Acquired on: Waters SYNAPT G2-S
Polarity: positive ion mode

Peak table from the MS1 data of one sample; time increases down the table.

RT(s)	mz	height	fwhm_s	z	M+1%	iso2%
11	268.910	6.8e2	20	-	-	-
23	209.926	7.0e2	5	-	-	-
31	214.914	5.8e2	15	-	-	-
62	100.950	5.7e2	9	-	-	-
63	230.887	9.8e2	8	-	-	-
63	110.002	8.2e2	6	-	-	-
63	214.913	8.1e2	10	-	-	-
63	246.860	5.9e2	8	-	-	-
63	95.967	5.7e2	12	-	-	-
63	258.883	5.4e2	10	-	-	-
66	157.163	7.2e2	5	-	-	-
68	228.119	2.5e3	5	-	-	-
68	171.144	5.3e2	10	-	-	-
70	192.938	5.3e2	16	-	-	-
73	137.958	5.7e2	58	-	-	-
74	144.096	4.3e3	9	-	-	-
74	162.107	3.6e3	7	1	15	-
74	288.143	1.5e3	10	-	-	-
79	131.923	2.8e3	9	-	-	-
88	176.123	1.2e3	7	-	-	-
90	170.973	6.7e2	10	-	-	-
92	491.201	7.9e2	15	-	-	-
94	507.174	1.0e3	15	1	36	-
94	762.323	6.9e2	15	-	-	-
94	575.168	6.3e2	8	-	-	-
100	127.972	5.1e2	21	-	-	-
103	204.119	5.7e5	9	1	9	1
103	85.021	4.9e4	9	1	5	-
103	145.043	3.7e4	9	1	5	-
103	632.357	1.1e4	9	1	30	-
103	144.096	5.9e3	9	1	11	-
103	226.102	4.4e3	9	-	-	-
103	429.227	4.1e3	9	-	-	-
103	710.303	3.9e3	9	-	-	-
103	60.073	3.8e3	9	-	-	-
103	407.244	3.4e3	9	-	-	-
103	694.333	2.8e3	9	-	-	-
103	700.348	1.6e3	9	1	20	-
103	167.026	1.5e3	9	-	-	-
103	426.220	1.4e3	11	-	-	-
103	497.219	8.8e2	17	-	-	-
103	204.566	6.1e2	15	-	-	-
122	102.006	5.9e2	6	-	-	-
131	205.119	6.2e2	17	-	-	-
157	156.036	5.4e2	7	-	-	-
167	192.155	5.2e2	21	-	-	-
171	200.141	6.1e2	13	-	-	-
191	218.135	3.8e3	7	1	16	-
191	99.037	9.2e2	7	-	-	-
195	127.973	5.1e2	8	-	-	-
198	204.117	5.2e2	19	-	-	-
210	98.954	6.6e2	121	-	-	-
221	200.141	5.4e2	20	-	-	-
223	173.073	5.4e2	7	-	-	-
224	192.155	5.2e2	8	-	-	-
225	170.972	5.3e2	16	-	-	-
230	284.295	6.7e2	17	-	-	-
242	192.156	5.5e2	7	-	-	-
244	171.143	5.2e2	11	-	-	-
248	139.981	6.0e2	22	-	-	-
261	183.108	5.8e2	10	-	-	-
266	173.073	8.8e2	27	-	-	-
268	194.113	7.4e2	13	-	-	-
285	284.294	6.4e2	8	-	-	-
287	98.954	6.4e2	26	-	-	-
299	217.101	3.0e3	17	-	-	-
308	219.050	1.1e3	22	-	-	-
309	139.982	5.2e2	8	-	-	-
311	125.979	5.1e2	2	-	-	-
315	232.151	5.4e2	6	-	-	-
318	195.908	6.0e2	12	-	-	-
321	157.078	1.3e3	22	-	-	-
322	192.154	5.2e2	3	-	-	-
324	261.126	6.0e2	6	-	-	-
328	239.146	7.9e2	6	-	-	-
330	261.129	1.9e3	9	1	16	-
333	171.143	6.8e2	2	-	-	-
346	102.006	5.5e2	4	-	-	-
348	144.075	5.6e2	5	-	-	-
349	158.091	5.4e2	4	-	-	-
350	305.157	1.1e3	6	-	-	-
350	283.175	6.3e2	7	-	-	-
354	261.130	5.4e2	3	-	-	-
356	301.075	5.4e2	15	-	-	-
359	200.141	5.3e2	19	-	-	-
363	104.001	6.2e2	18	-	-	-
366	126.965	5.5e2	8	-	-	-
371	349.185	1.2e3	4	-	-	-
372	327.203	1.2e3	4	1	27	-
375	194.114	5.2e2	4	-	-	-
376	231.117	6.2e2	7	-	-	-
383	213.106	2.3e3	12	1	16	-
384	102.006	7.0e2	4	-	-	-
391	371.231	9.5e2	8	-	-	-
391	393.213	6.9e2	7	-	-	-
392	173.074	5.5e2	25	-	-	-
394	191.935	6.0e2	4	-	-	-
395	284.293	6.4e2	21	-	-	-
396	200.141	5.4e2	11	-	-	-
398	277.093	8.5e2	9	-	-	-
